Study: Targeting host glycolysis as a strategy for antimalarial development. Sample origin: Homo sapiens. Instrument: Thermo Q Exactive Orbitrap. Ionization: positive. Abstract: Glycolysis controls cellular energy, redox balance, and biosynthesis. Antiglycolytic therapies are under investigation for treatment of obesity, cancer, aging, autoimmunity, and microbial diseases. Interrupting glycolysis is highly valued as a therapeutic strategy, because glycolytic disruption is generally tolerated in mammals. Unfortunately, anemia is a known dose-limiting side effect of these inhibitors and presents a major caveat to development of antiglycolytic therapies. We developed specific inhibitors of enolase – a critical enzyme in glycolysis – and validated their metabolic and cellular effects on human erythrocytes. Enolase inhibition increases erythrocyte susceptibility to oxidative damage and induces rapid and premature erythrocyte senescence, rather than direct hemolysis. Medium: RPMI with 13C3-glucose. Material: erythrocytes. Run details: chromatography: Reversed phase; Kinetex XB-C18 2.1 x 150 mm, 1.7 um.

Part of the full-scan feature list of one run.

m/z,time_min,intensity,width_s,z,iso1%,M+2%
81.026,1.25,8.9e6,3,-,-,-
398.241,1.25,4.2e6,7,1,29,-
439.614,1.25,3.5e6,6,-,-,-
225.030,1.25,9.1e5,5,-,-,-
137.503,1.25,5.8e5,4,-,-,-
205.097,1.26,7.4e6,5,1,12,-
146.060,1.26,9.2e5,6,-,-,-
366.847,1.26,8.5e5,2,-,-,-
367.590,1.26,2.5e5,5,-,-,-
376.259,1.27,1.4e7,6,1,23,3
188.071,1.27,1.2e7,6,1,14,-
789.467,1.27,4.2e6,7,1,47,16
158.035,1.27,3.6e6,16,-,-,-
79.033,1.27,2.2e6,2,-,-,-
213.142,1.27,1.6e6,7,-,-,-
393.020,1.27,1.6e6,6,-,-,-
79.011,1.27,1.5e6,7,-,-,-
79.011,1.27,1.5e6,6,-,-,-
138.018,1.27,1.4e6,9,-,-,-
285.100,1.27,1.2e6,7,1,16,-
773.493,1.27,1.2e6,6,-,-,-
79.041,1.27,1.0e6,12,-,-,-
342.990,1.27,9.5e5,3,-,-,-
313.868,1.27,7.5e5,6,-,-,-
149.526,1.27,7.0e5,8,-,-,-
271.974,1.27,6.7e5,5,-,-,-
78.990,1.27,6.0e5,6,-,-,-
454.273,1.27,5.2e5,3,-,-,-
79.046,1.27,4.6e5,6,-,-,-
241.110,1.27,3.7e5,5,-,-,-
203.223,1.27,2.5e5,11,-,-,-
393.286,1.28,4.4e6,7,1,29,-
247.144,1.28,3.9e6,6,1,17,-
157.042,1.28,1.2e6,14,-,-,-
269.968,1.28,8.4e5,8,-,-,-
189.531,1.28,6.3e5,5,-,-,-
186.943,1.28,5.3e5,3,-,-,-
193.961,1.28,4.9e5,6,-,-,-
102.055,1.29,2.9e6,6,-,-,-
74.025,1.29,1.6e6,6,-,-,-
523.313,1.29,1.2e6,5,1,20,-
390.010,1.29,1.1e6,6,-,-,-
386.159,1.29,1.1e6,6,-,-,-
509.297,1.29,9.6e5,4,-,-,-
246.614,1.29,6.1e5,5,-,-,-
215.958,1.29,5.6e5,9,-,-,-
144.081,1.29,4.8e5,6,-,-,-
511.075,1.29,3.9e5,4,-,-,-
79.022,1.31,4.0e9,7,1,2,5
148.060,1.31,4.3e7,6,1,6,1
134.045,1.31,3.4e7,6,1,4,-
80.021,1.31,3.4e7,23,1,3,-
116.035,1.31,3.1e6,6,-,-,-
176.009,1.31,2.9e6,14,-,-,-
473.120,1.31,2.9e6,5,1,14,-
157.029,1.31,1.4e6,11,-,-,-
137.503,1.31,1.2e6,11,-,-,-
165.501,1.31,9.8e5,6,-,-,-
143.990,1.31,9.5e5,7,-,-,-
160.034,1.31,8.9e5,17,-,-,-
252.108,1.31,8.9e5,5,-,-,-
144.489,1.31,8.4e5,6,-,-,-
168.020,1.31,7.6e5,10,-,-,-
147.005,1.31,6.9e5,9,-,-,-
431.073,1.31,6.0e5,3,-,-,-
212.059,1.31,5.7e5,3,-,-,-
161.027,1.31,5.4e5,8,-,-,-
217.044,1.31,5.3e5,6,-,-,-
191.954,1.31,5.1e5,6,-,-,-
146.509,1.31,4.4e5,4,-,-,-
158.513,1.31,3.8e5,7,-,-,-
209.956,1.31,3.3e5,5,-,-,-
144.988,1.32,1.3e7,11,-,-,-
88.040,1.32,5.0e6,6,-,-,-
157.515,1.32,3.2e6,8,-,-,-
166.501,1.32,1.4e6,7,-,-,-
157.029,1.32,1.2e6,14,-,-,-
129.013,1.32,1.1e6,7,-,-,-
191.978,1.32,8.9e5,6,-,-,-
427.095,1.32,6.9e5,5,-,-,-
83.022,1.32,6.5e5,22,-,-,-
177.007,1.32,6.2e5,7,-,-,-
176.975,1.32,6.0e5,4,-,-,-
138.998,1.32,5.2e5,10,-,-,-
213.963,1.33,9.5e5,11,-,-,-
112.051,1.33,4.4e5,3,-,-,-
79.019,1.34,2.5e7,8,-,-,-
146.007,1.34,4.5e6,7,-,-,-
138.000,1.34,2.7e6,12,-,-,-
81.015,1.34,1.2e6,14,-,-,-
154.993,1.34,9.3e5,9,-,-,-
145.490,1.34,7.8e5,7,-,-,-
126.494,1.34,5.3e5,10,-,-,-
164.967,1.34,5.2e5,6,-,-,-
342.984,1.34,4.6e5,4,-,-,-
256.960,1.35,3.8e6,19,-,-,-
287.978,1.35,2.9e6,11,1,6,-
160.497,1.35,1.9e6,6,-,-,-
145.986,1.35,1.3e6,7,-,-,-
184.995,1.35,1.2e6,12,-,-,-
228.965,1.35,7.0e5,14,-,-,-
185.993,1.35,6.3e5,10,-,-,-
167.499,1.35,6.2e5,7,-,-,-
105.981,1.35,5.5e5,6,-,-,-
328.019,1.35,4.3e5,4,-,-,-
421.317,1.35,3.7e5,6,-,-,-
154.990,1.35,3.3e5,4,-,-,-
259.983,1.36,7.2e5,6,-,-,-
155.991,1.36,5.0e5,6,-,-,-
81.018,1.37,1.5e8,3,1,3,1
146.007,1.37,3.7e6,3,-,-,-
79.022,1.38,3.6e9,4,-,-,-
319.001,1.38,6.2e5,8,-,-,-
317.115,1.38,4.0e5,6,-,-,-
204.000,1.38,3.7e5,9,-,-,-
157.083,1.38,3.1e5,6,-,-,-
209.964,1.39,1.8e6,12,-,-,-
140.010,1.39,4.6e5,8,-,-,-
134.956,1.39,3.0e5,14,-,-,-
240.987,1.40,4.6e6,16,1,4,12
145.988,1.40,3.5e6,14,-,-,-
150.951,1.40,2.8e6,14,-,-,-
167.487,1.40,2.5e6,14,-,-,-
153.489,1.40,2.0e6,10,-,-,-
162.974,1.40,1.7e6,19,-,-,-
107.000,1.40,1.6e6,16,-,-,-
258.961,1.40,1.5e6,15,-,-,-
97.995,1.40,1.1e6,14,-,-,-
180.984,1.40,8.7e5,18,-,-,-
274.103,1.40,7.9e5,3,-,-,-
154.487,1.40,6.4e5,8,-,-,-
168.485,1.40,4.3e5,4,-,-,-
217.014,1.40,4.2e5,9,-,-,-
128.951,1.40,3.6e5,4,-,-,-
255.963,1.40,3.3e5,11,-,-,-
65.002,1.40,3.3e5,8,-,-,-
233.078,1.40,3.2e5,10,-,-,-
137.002,1.41,1.5e7,14,-,-,-
146.986,1.41,2.1e6,13,-,-,-
65.994,1.41,1.1e6,19,-,-,-
118.508,1.41,8.4e5,5,-,-,-
260.956,1.41,7.8e5,16,-,-,-
157.030,1.41,7.5e5,9,-,-,-
264.968,1.41,6.4e5,11,-,-,-
148.992,1.41,6.1e5,9,-,-,-
406.005,1.41,4.4e5,4,-,-,-
168.962,1.41,3.9e5,8,-,-,-
219.048,1.41,3.7e5,4,-,-,-
230.966,1.41,3.3e5,4,-,-,-
327.991,1.41,2.8e5,2,-,-,-
271.967,1.41,2.6e5,5,-,-,-
146.487,1.42,6.2e5,5,-,-,-
76.076,1.42,5.7e5,5,-,-,-
152.952,1.42,4.3e5,10,-,-,-
259.958,1.42,3.4e5,6,-,-,-
217.970,1.42,3.3e5,3,-,-,-
109.020,1.42,3.0e5,7,-,-,-
88.076,1.43,9.4e5,8,-,-,-
117.103,1.43,4.9e5,3,-,-,-
85.077,1.43,4.8e5,3,-,-,-
127.513,1.43,4.0e5,13,-,-,-
79.022,1.44,3.1e9,3,-,-,-
273.962,1.44,4.0e6,12,1,3,19
113.108,1.44,2.9e6,30,-,-,-
76.040,1.44,5.7e5,3,-,-,-
247.963,1.44,4.3e5,7,-,-,-
172.977,1.44,3.2e5,5,-,-,-
69.046,1.44,2.6e5,7,-,-,-
245.968,1.45,1.9e6,9,-,-,-
178.946,1.45,1.3e6,34,-,-,-
219.010,1.45,5.4e5,9,-,-,-
167.954,1.45,5.3e5,8,-,-,-
185.964,1.45,5.2e5,7,-,-,-
134.920,1.45,2.8e5,6,-,-,-
153.959,1.45,2.5e5,8,-,-,-
154.993,1.46,6.5e5,4,-,-,-
155.991,1.46,4.4e5,3,-,-,-
79.022,1.48,2.8e9,3,-,-,-
81.018,1.48,1.4e8,4,-,-,-
257.978,1.48,4.2e5,4,-,-,-
303.953,1.49,2.8e5,5,-,-,-
292.959,1.49,2.8e5,9,-,-,-
237.960,1.49,2.6e5,16,-,-,-
157.046,1.50,2.6e5,16,-,-,-
79.022,1.51,2.8e9,9,-,-,-
81.018,1.51,1.4e8,3,-,-,-
123.056,1.52,4.7e7,3,1,6,-
150.058,1.52,4.7e6,3,-,-,-
301.957,1.52,2.5e6,16,-,-,-
133.032,1.52,8.8e5,4,-,-,-
152.074,1.52,2.9e5,6,-,-,-
224.128,1.52,2.6e5,3,-,-,-
65.994,1.53,7.4e5,7,-,-,-
241.154,1.53,4.3e5,3,-,-,-
75.056,1.54,3.8e5,12,-,-,-
195.949,1.56,2.8e6,18,-,-,-
223.944,1.56,1.6e6,12,-,-,-
219.973,1.56,3.2e5,20,-,-,-
131.082,1.56,2.6e5,6,-,-,-
180.946,1.56,2.5e5,5,-,-,-
81.018,1.57,1.2e8,8,-,-,-
116.006,1.57,8.3e5,23,-,-,-
196.957,1.57,3.6e5,14,-,-,-
193.953,1.57,2.8e5,3,-,-,-
79.502,1.57,2.7e5,19,-,-,-
204.000,1.58,4.4e5,8,-,-,-
338.101,1.59,1.6e6,4,1,14,-
109.020,1.59,7.4e5,41,-,-,-
127.513,1.59,3.9e5,14,-,-,-
172.977,1.59,2.5e5,9,-,-,-
186.956,1.60,4.0e5,9,-,-,-
118.508,1.61,7.6e5,10,-,-,-
100.015,1.61,6.2e5,7,-,-,-
165.055,1.61,5.2e5,8,-,-,-
88.507,1.62,1.1e6,25,-,-,-
93.038,1.62,5.3e5,10,-,-,-
81.026,1.63,4.0e6,4,-,-,-
182.081,1.63,2.2e6,9,1,10,-
97.512,1.63,1.1e6,43,-,-,-
136.076,1.63,9.3e5,12,-,-,-
278.080,1.64,2.6e5,4,-,-,-
132.102,1.66,2.2e7,16,-,-,-
86.097,1.66,8.5e6,16,1,6,-
354.096,1.66,7.0e5,4,-,-,-
91.022,1.66,6.8e5,15,-,-,-
81.027,1.67,3.3e6,3,-,-,-
179.048,1.67,1.7e6,3,1,5,4
76.022,1.68,3.5e5,6,-,-,-
290.135,1.69,3.3e6,4,1,12,-
615.175,1.69,2.9e6,4,1,22,10
233.059,1.69,1.2e6,5,-,-,-
79.022,1.70,1.4e9,10,-,-,-
308.091,1.70,1.5e8,5,1,11,4
80.021,1.70,1.2e7,13,-,-,-
330.073,1.70,1.3e6,8,-,-,-
439.017,1.70,5.1e5,6,1,17,-
346.038,1.70,4.8e5,7,-,-,-
188.071,1.70,4.8e5,25,-,-,-
162.022,1.70,4.1e5,5,-,-,-
311.996,1.70,3.8e5,4,-,-,-
291.065,1.70,3.7e5,4,-,-,-
324.402,1.70,3.7e5,5,-,-,-
668.086,1.70,3.5e5,4,1,57,-
451.034,1.70,3.4e5,4,-,-,-
174.992,1.70,3.2e5,6,-,-,-
77.022,1.70,3.1e5,4,-,-,-
362.010,1.70,2.9e5,5,-,-,-
361.002,1.70,2.7e5,3,-,-,-
233.982,1.71,1.0e6,4,-,-,-
247.144,1.71,7.8e5,22,-,-,-
346.047,1.71,5.6e5,6,1,11,-
267.970,1.71,5.4e5,6,-,-,-
98.513,1.72,3.2e5,3,-,-,-
320.091,1.73,5.7e6,3,1,13,4
113.964,1.73,1.9e6,14,-,-,-
133.105,1.73,1.4e6,11,-,-,-
81.018,1.74,5.9e7,8,-,-,-
128.951,1.74,1.4e6,14,-,-,-
191.049,1.74,4.5e5,3,-,-,-
79.012,1.74,4.5e5,6,-,-,-
133.105,1.76,1.2e6,6,-,-,-
229.155,1.76,3.2e5,11,-,-,-
348.070,1.79,2.6e6,9,1,12,-
79.014,1.79,8.2e5,3,-,-,-
241.155,1.79,3.9e5,22,-,-,-
113.964,1.80,1.7e6,4,-,-,-
81.026,1.82,2.7e6,7,-,-,-
114.092,1.83,2.3e6,43,-,-,-
98.513,1.83,4.2e5,8,-,-,-
74.061,1.85,9.5e6,30,-,-,-
279.159,1.85,3.3e6,4,1,16,-
149.023,1.86,6.9e6,19,-,-,-
301.141,1.86,3.6e5,4,-,-,-
79.022,1.87,9.7e8,3,-,-,-
114.055,1.87,8.4e5,26,-,-,-
120.528,1.87,2.8e5,12,-,-,-
113.964,1.88,2.0e6,3,-,-,-
89.507,1.88,2.6e5,16,-,-,-
81.018,1.89,4.2e7,8,-,-,-
251.070,1.89,7.5e5,6,1,9,-
132.102,1.91,6.1e6,6,-,-,-
113.964,1.91,1.8e6,3,-,-,-
100.015,1.92,5.7e5,8,-,-,-
79.022,1.93,8.5e8,4,-,-,-
81.026,1.94,1.7e6,5,-,-,-
128.951,1.94,1.3e6,4,-,-,-
274.092,1.97,9.3e5,15,1,13,-
98.513,1.97,5.9e5,7,-,-,-
81.018,1.98,3.0e7,2,-,-,-
113.108,1.98,2.7e6,4,-,-,-
79.022,2.01,6.1e8,8,-,-,-
98.513,2.02,5.6e5,5,-,-,-
81.018,2.03,2.8e7,3,-,-,-
143.959,2.03,3.9e5,66,-,-,-
176.038,2.05,3.0e5,4,-,-,-
74.061,2.07,1.1e7,8,-,-,-
130.050,2.07,3.8e6,8,-,-,-
158.961,2.07,3.1e6,24,-,-,-
113.108,2.07,2.5e6,8,-,-,-
113.964,2.07,2.3e6,5,-,-,-
70.014,2.07,1.1e6,66,-,-,-
148.977,2.07,8.9e5,71,-,-,-
184.986,2.07,7.4e5,69,-,-,-
172.977,2.07,3.3e5,66,-,-,-
186.981,2.07,3.1e5,63,-,-,-
125.961,2.07,3.0e5,71,-,-,-
200.972,2.07,2.6e5,69,-,-,-
79.029,2.09,5.0e5,8,-,-,-
81.018,2.10,2.9e7,4,-,-,-
81.521,2.11,6.9e5,47,-,-,-
81.018,2.15,2.7e7,2,-,-,-
97.992,2.15,3.6e5,71,-,-,-
81.018,2.16,2.7e7,2,-,-,-
80.021,2.16,4.7e6,20,-,-,-
79.024,2.16,4.5e6,7,1,13,-
79.029,2.16,7.0e5,5,-,-,-
79.026,2.17,7.2e5,6,-,-,-
79.020,2.20,4.5e6,12,-,-,-
130.967,2.20,1.0e6,72,-,-,-
139.988,2.20,4.8e5,69,-,-,-
139.982,2.20,4.2e5,67,-,-,-
81.018,2.21,2.2e7,6,-,-,-
186.956,2.21,9.9e5,67,-,-,-
79.024,2.25,2.9e6,13,-,-,-
116.972,2.31,4.7e5,71,-,-,-
158.961,2.32,3.1e6,45,-,-,-
113.964,2.32,2.3e6,48,1,3,-
128.951,2.32,1.7e6,55,-,-,-
141.959,2.32,1.6e6,72,-,-,-
159.969,2.32,8.5e5,61,-,-,-
131.974,2.32,5.4e5,72,-,-,-
161.970,2.32,3.8e5,60,-,-,-
182.985,2.33,7.1e5,65,-,-,-
100.511,2.33,3.9e5,65,-,-,-
81.018,2.34,1.8e7,10,-,-,-
79.029,2.34,3.6e5,5,-,-,-
79.015,2.34,3.3e5,5,-,-,-
107.951,2.36,3.3e5,64,-,-,-
74.061,2.37,1.1e7,14,-,-,-
79.026,2.37,8.2e5,5,-,-,-
79.030,2.37,2.5e5,6,-,-,-
102.971,2.37,2.5e5,67,-,-,-
135.945,2.41,5.1e5,34,-,-,-
84.960,2.41,4.5e5,61,-,-,-
81.018,2.44,1.5e7,10,-,-,-
307.083,2.44,4.0e6,9,2,21,-
74.061,2.48,1.0e7,2,-,-,-
88.024,2.48,4.0e5,43,-,-,-
163.940,2.48,2.9e5,40,-,-,-
99.513,2.52,9.8e5,70,-,-,-
81.026,2.52,6.6e5,7,-,-,-
146.961,2.52,5.1e5,71,-,-,-
98.513,2.55,7.2e5,40,-,-,-
110.021,2.56,3.0e5,56,-,-,-
81.018,2.57,1.1e7,4,-,-,-
154.990,2.57,5.4e5,68,-,-,-
171.993,2.57,4.5e5,70,-,-,-
169.977,2.57,4.0e5,70,-,-,-
199.988,2.57,3.6e5,63,-,-,-
115.964,2.59,5.2e5,72,-,-,-
176.972,2.59,5.1e5,65,-,-,-
172.952,2.68,4.2e5,19,-,-,-
211.941,2.68,3.0e5,17,-,-,-
213.941,2.68,2.6e5,18,-,-,-
193.930,2.69,5.7e5,18,-,-,-
154.942,2.69,4.0e5,18,-,-,-
210.933,2.70,3.9e5,18,-,-,-
74.061,2.71,1.2e7,7,-,-,-
100.076,2.71,9.0e6,84,-,-,-
90.527,2.71,1.6e6,68,-,-,-
195.968,2.71,5.2e5,18,-,-,-
111.021,2.71,4.8e5,66,-,-,-
238.928,2.71,4.8e5,16,-,-,-
177.958,2.71,4.2e5,19,-,-,-
218.984,2.71,2.7e5,19,-,-,-
81.018,2.76,1.0e7,4,-,-,-
102.034,2.76,7.7e5,40,-,-,-
79.022,2.84,1.8e8,5,-,-,-
100.076,2.86,1.0e7,7,-,-,-
79.022,2.90,1.5e8,3,-,-,-
